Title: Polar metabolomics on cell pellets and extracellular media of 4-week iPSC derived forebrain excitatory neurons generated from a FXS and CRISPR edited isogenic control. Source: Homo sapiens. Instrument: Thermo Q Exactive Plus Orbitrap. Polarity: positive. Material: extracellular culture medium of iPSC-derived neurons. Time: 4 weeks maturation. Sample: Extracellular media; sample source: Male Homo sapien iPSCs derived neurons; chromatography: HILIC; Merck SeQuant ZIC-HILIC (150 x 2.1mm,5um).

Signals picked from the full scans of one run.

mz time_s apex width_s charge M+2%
358.233 652 3.4e4 16 - -
97.065 652 3.3e4 13 - -
382.837 653 1.3e5 17 - -
405.913 653 1.2e5 17 - -
257.153 653 6.4e4 23 - -
106.053 653 6.3e4 64 - -
322.946 653 5.0e4 17 - -
269.169 653 5.0e4 22 - -
195.088 653 4.9e4 27 - -
398.811 653 4.3e4 16 - -
133.101 653 3.3e4 35 - -
260.001 655 1.1e5 22 - -
284.870 655 8.4e4 12 - -
74.095 655 7.1e4 26 - -
300.974 655 5.2e4 7 - -
240.957 655 5.1e4 12 - -
189.123 655 3.8e4 43 - -
164.921 656 3.9e5 14 - -
224.979 656 1.5e5 9 - -
280.169 656 1.1e5 9 - -
223.945 656 6.3e4 19 - -
75.058 656 4.9e4 32 - -
84.064 656 4.8e4 122 - -
267.107 656 4.6e4 30 - -
303.912 656 3.9e4 13 - -
192.138 656 3.2e4 52 - -
318.893 656 2.6e4 6 - -
262.897 658 8.4e4 12 - -
297.057 658 7.0e4 16 - -
256.030 658 5.4e4 16 - -
209.165 658 4.0e4 28 - -
171.077 658 3.6e4 15 - -
135.117 658 3.3e4 25 - -
137.046 658 3.1e4 13 - -
239.106 659 3.6e5 7 - -
188.176 659 2.3e5 23 - -
470.143 659 1.1e5 7 - -
204.913 659 7.3e4 9 - -
162.097 659 6.8e4 28 - -
284.879 659 5.5e4 16 - -
